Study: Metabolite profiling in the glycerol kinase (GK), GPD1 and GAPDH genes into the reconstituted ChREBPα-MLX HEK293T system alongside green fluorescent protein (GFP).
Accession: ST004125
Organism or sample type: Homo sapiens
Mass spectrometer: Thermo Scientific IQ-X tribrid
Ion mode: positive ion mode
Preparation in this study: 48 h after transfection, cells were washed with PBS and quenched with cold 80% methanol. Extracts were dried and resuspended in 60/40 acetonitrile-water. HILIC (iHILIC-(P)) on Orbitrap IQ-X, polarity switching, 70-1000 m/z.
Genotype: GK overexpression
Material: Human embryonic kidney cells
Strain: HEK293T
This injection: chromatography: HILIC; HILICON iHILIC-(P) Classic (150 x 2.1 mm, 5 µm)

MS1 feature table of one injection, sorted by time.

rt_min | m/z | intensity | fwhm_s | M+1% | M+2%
14.83 | 234.078 | 1.3e5 | 17 | - | -
14.85 | 168.940 | 1.1e5 | 19 | - | -
14.85 | 292.877 | 8.7e4 | 14 | - | -
14.85 | 212.033 | 5.7e4 | 11 | - | -
14.85 | 332.870 | 5.6e4 | 15 | - | -
14.85 | 156.985 | 5.0e4 | 20 | - | -
14.85 | 168.935 | 4.3e4 | 18 | - | -
14.88 | 570.848 | 4.5e5 | 16 | 7 | -
14.88 | 720.777 | 3.9e5 | 15 | 10 | -
14.88 | 698.795 | 3.7e5 | 16 | 12 | 6
14.88 | 128.959 | 2.6e5 | 19 | - | -
14.88 | 716.831 | 1.7e5 | 15 | 10 | -
14.88 | 447.851 | 1.7e5 | 16 | - | -
14.88 | 316.922 | 1.5e5 | 20 | - | -
14.88 | 342.887 | 1.3e5 | 18 | - | -
14.88 | 170.951 | 1.2e5 | 23 | - | -
14.88 | 168.955 | 1.1e5 | 23 | - | -
14.88 | 448.852 | 8.8e4 | 16 | - | -
14.88 | 811.804 | 7.2e4 | 12 | - | -
14.88 | 780.804 | 6.7e4 | 12 | - | -
14.88 | 128.945 | 6.3e4 | 21 | - | -
14.88 | 718.803 | 5.6e4 | 10 | - | -
14.88 | 749.804 | 5.3e4 | 10 | - | -
14.88 | 886.769 | 5.3e4 | 10 | - | -
14.88 | 813.778 | 5.0e4 | 10 | - | -
14.88 | 665.822 | 4.5e4 | 12 | - | -
14.88 | 696.822 | 4.3e4 | 14 | - | -
14.88 | 771.786 | 4.0e4 | 9 | - | -
14.88 | 128.966 | 3.9e4 | 16 | - | -
14.88 | 185.115 | 3.8e4 | 19 | - | -
14.90 | 508.848 | 4.5e5 | 16 | 7 | -
14.90 | 592.830 | 4.5e5 | 16 | 8 | 4
14.90 | 676.812 | 3.7e5 | 15 | 9 | 4
14.90 | 804.759 | 3.6e5 | 15 | - | -
14.90 | 654.831 | 3.5e5 | 15 | 8 | -
14.90 | 782.777 | 3.2e5 | 15 | 11 | 6
14.90 | 906.777 | 2.7e5 | 12 | 14 | -
14.90 | 632.849 | 2.2e5 | 16 | 8 | -
14.90 | 526.884 | 2.2e5 | 18 | 8 | -
14.90 | 822.795 | 1.8e5 | 15 | 13 | -
14.90 | 250.949 | 1.6e5 | 20 | - | -
14.90 | 990.760 | 1.5e5 | 12 | 14 | -
14.90 | 800.813 | 1.4e5 | 14 | - | -
14.90 | 968.777 | 1.4e5 | 12 | 11 | -
14.90 | 884.796 | 1.4e5 | 14 | 17 | -
14.90 | 950.741 | 1.2e5 | 12 | - | -
14.90 | 760.795 | 1.1e5 | 14 | - | -
14.90 | 910.723 | 1.1e5 | 15 | - | -
14.90 | 870.705 | 9.1e4 | 14 | - | -
14.90 | 875.777 | 8.5e4 | 10 | - | -
14.90 | 833.787 | 8.0e4 | 10 | - | -
14.90 | 937.778 | 7.8e4 | 9 | - | -
14.90 | 895.787 | 6.9e4 | 12 | - | -
14.90 | 422.886 | 6.7e4 | 16 | - | -
14.90 | 979.769 | 6.5e4 | 9 | - | -
14.90 | 866.763 | 5.3e4 | 12 | - | -
14.90 | 707.812 | 5.1e4 | 10 | - | -
14.90 | 802.786 | 4.7e4 | 14 | - | -
14.90 | 994.706 | 4.5e4 | 13 | - | -
14.90 | 939.751 | 4.4e4 | 9 | - | -
14.90 | 888.744 | 4.4e4 | 15 | - | -
14.90 | 86.909 | 4.1e4 | 12 | - | -
14.90 | 709.786 | 3.8e4 | 15 | - | -
14.90 | 926.787 | 3.7e4 | 9 | - | -
14.90 | 758.821 | 3.7e4 | 10 | - | -
14.90 | 740.786 | 3.6e4 | 9 | - | -
14.90 | 842.804 | 3.6e4 | 11 | - | -
14.90 | 961.733 | 3.5e4 | 10 | - | -
14.93 | 252.929 | 5.9e5 | 18 | - | -
14.93 | 354.896 | 5.8e5 | 17 | 4 | -
14.93 | 764.741 | 3.5e5 | 15 | 9 | 5
14.93 | 464.884 | 3.5e5 | 16 | 8 | 4
14.93 | 420.868 | 3.3e5 | 17 | - | -
14.93 | 954.687 | 2.9e5 | 9 | 10 | -
14.93 | 826.741 | 2.6e5 | 15 | 10 | -
14.93 | 742.759 | 2.4e5 | 15 | 9 | -
14.93 | 698.768 | 2.2e5 | 17 | - | -
14.93 | 358.893 | 1.9e5 | 10 | - | -
14.93 | 928.759 | 1.7e5 | 12 | 14 | -
14.93 | 932.705 | 1.7e5 | 14 | 14 | -
14.93 | 124.087 | 1.6e5 | 7 | - | -
14.93 | 738.813 | 1.5e5 | 14 | 12 | -
14.93 | 866.732 | 1.4e5 | 7 | - | -
14.93 | 976.669 | 1.2e5 | 9 | - | -
14.93 | 844.777 | 1.1e5 | 10 | - | -
14.93 | 168.953 | 1.1e5 | 23 | - | -
14.93 | 356.914 | 8.9e4 | 20 | - | -
14.93 | 311.220 | 8.1e4 | 26 | 26 | -
14.93 | 948.768 | 7.5e4 | 9 | - | -
14.93 | 853.796 | 7.2e4 | 12 | - | -
14.93 | 917.768 | 6.7e4 | 12 | - | -
14.93 | 667.795 | 5.8e4 | 11 | - | -
14.93 | 462.879 | 5.8e4 | 16 | - | -
14.93 | 694.849 | 5.6e4 | 15 | - | -
14.93 | 398.886 | 5.6e4 | 6 | - | -
14.93 | 815.750 | 5.4e4 | 7 | - | -
14.93 | 791.796 | 5.3e4 | 12 | - | -
14.93 | 855.768 | 5.3e4 | 10 | - | -
14.93 | 877.751 | 5.2e4 | 7 | - | -
14.93 | 941.723 | 5.2e4 | 9 | - | -
14.93 | 959.760 | 5.2e4 | 10 | - | -
14.93 | 656.804 | 5.1e4 | 11 | - | -
14.93 | 605.795 | 5.0e4 | 12 | - | -
14.93 | 897.759 | 5.0e4 | 10 | - | -
14.93 | 972.724 | 4.5e4 | 15 | - | -
14.93 | 822.742 | 4.3e4 | 15 | - | -
14.93 | 930.734 | 4.3e4 | 13 | - | -
14.93 | 824.768 | 4.2e4 | 11 | - | -
14.93 | 583.812 | 4.2e4 | 7 | - | -
14.93 | 835.761 | 4.1e4 | 20 | - | -
14.93 | 981.742 | 3.8e4 | 9 | - | -
14.93 | 751.777 | 3.8e4 | 12 | - | -
14.93 | 868.735 | 3.8e4 | 12 | - | -
14.93 | 729.794 | 3.7e4 | 11 | - | -
14.93 | 837.732 | 3.5e4 | 15 | - | -
14.95 | 530.830 | 6.5e5 | 16 | 7 | 4
14.95 | 614.812 | 5.3e5 | 15 | 8 | 3
14.95 | 486.865 | 4.9e5 | 16 | - | -
14.95 | 212.936 | 3.4e5 | 19 | - | -
14.95 | 548.866 | 2.3e5 | 13 | 9 | -
14.95 | 274.904 | 2.2e5 | 12 | - | -
14.95 | 78.956 | 2.1e5 | 7 | - | -
14.95 | 381.879 | 1.6e5 | 18 | - | -
14.95 | 106.972 | 1.6e5 | 22 | - | -
14.95 | 274.893 | 1.1e5 | 18 | - | -
14.95 | 848.723 | 1.0e5 | 15 | - | -
14.95 | 84.911 | 9.6e4 | 14 | - | -
14.95 | 382.880 | 9.5e4 | 16 | - | -
14.95 | 864.787 | 8.6e4 | 10 | - | -
14.95 | 319.904 | 8.2e4 | 20 | - | -
14.95 | 769.813 | 6.3e4 | 12 | - | -
14.95 | 727.823 | 5.6e4 | 12 | - | -
14.95 | 358.920 | 4.5e4 | 18 | - | -
14.95 | 970.751 | 4.3e4 | 11 | - | -
14.95 | 274.888 | 3.8e4 | 12 | - | -
14.95 | 687.804 | 3.7e4 | 14 | - | -
14.95 | 830.782 | 3.6e4 | 10 | - | -
14.97 | 341.886 | 2.7e5 | 20 | - | -
14.97 | 234.904 | 1.3e5 | 20 | - | -
14.97 | 102.974 | 1.1e5 | 15 | - | -
14.97 | 157.084 | 7.0e4 | 18 | - | -
14.97 | 87.977 | 6.4e4 | 22 | - | -
14.97 | 340.859 | 5.5e4 | 16 | - | -
14.97 | 136.048 | 4.6e4 | 24 | - | -
14.97 | 903.774 | 4.6e4 | 7 | - | -
14.97 | 320.905 | 4.3e4 | 20 | - | -
14.97 | 819.792 | 4.2e4 | 9 | - | -
14.97 | 142.967 | 4.1e4 | 21 | - | -
14.97 | 956.756 | 4.1e4 | 6 | - | -
14.97 | 914.764 | 3.9e4 | 7 | - | -
14.97 | 967.748 | 3.8e4 | 4 | - | -
15.00 | 104.992 | 1.5e5 | 22 | - | -
15.00 | 234.936 | 5.1e4 | 20 | - | -
15.00 | 872.774 | 4.3e4 | 7 | - | -
15.00 | 788.791 | 3.9e4 | 7 | - | -
15.00 | 171.099 | 3.5e4 | 22 | - | -
15.02 | 128.958 | 5.0e5 | 13 | - | -
15.02 | 128.960 | 2.4e5 | 7 | - | -
15.02 | 780.715 | 1.7e5 | 9 | - | -
15.02 | 820.733 | 1.6e5 | 10 | - | -
15.02 | 842.714 | 1.1e5 | 9 | - | -
15.02 | 128.962 | 9.1e4 | 18 | - | -
15.02 | 838.769 | 8.0e4 | 9 | - | -
15.02 | 944.733 | 6.3e4 | 9 | - | -
15.02 | 926.698 | 5.3e4 | 10 | - | -
15.02 | 144.920 | 4.7e4 | 18 | - | -
15.02 | 860.751 | 4.2e4 | 9 | - | -
15.02 | 861.782 | 3.7e4 | 10 | - | -
15.05 | 608.778 | 4.2e5 | 10 | 7 | 10
15.05 | 674.750 | 3.6e5 | 10 | 8 | 8
15.05 | 546.804 | 3.1e5 | 10 | - | -
15.05 | 652.768 | 3.0e5 | 10 | 9 | 10
15.05 | 630.786 | 2.7e5 | 9 | - | -
15.05 | 714.769 | 2.1e5 | 9 | - | -
15.05 | 608.805 | 2.0e5 | 10 | - | -
15.05 | 436.842 | 2.0e5 | 10 | - | -
15.05 | 287.245 | 1.9e5 | 10 | 14 | -
15.05 | 692.786 | 1.8e5 | 9 | - | -
15.05 | 736.751 | 1.8e5 | 10 | 11 | -
15.05 | 670.805 | 1.8e5 | 10 | - | -
15.05 | 798.751 | 1.5e5 | 9 | - | -
15.05 | 758.732 | 1.2e5 | 10 | - | -
15.05 | 922.751 | 9.5e4 | 10 | - | -
15.05 | 714.742 | 8.8e4 | 10 | - | -
15.05 | 970.662 | 7.4e4 | 12 | - | -
15.05 | 776.769 | 6.6e4 | 7 | - | -
15.05 | 754.787 | 6.6e4 | 9 | - | -
15.05 | 966.715 | 6.5e4 | 9 | - | -
15.05 | 986.637 | 6.1e4 | 10 | - | -
15.05 | 948.680 | 5.6e4 | 12 | - | -
15.05 | 960.707 | 4.8e4 | 6 | - | -
15.05 | 864.697 | 4.7e4 | 7 | - | -
15.05 | 816.787 | 4.6e4 | 9 | - | -
15.05 | 984.751 | 3.6e4 | 9 | - | -
15.07 | 418.857 | 4.3e5 | 12 | - | -
15.07 | 440.839 | 4.0e5 | 10 | 5 | 7
15.07 | 524.822 | 2.8e5 | 10 | - | -
15.07 | 502.839 | 2.5e5 | 10 | - | -
15.07 | 690.724 | 2.2e5 | 9 | - | -
15.07 | 480.858 | 1.9e5 | 10 | - | -
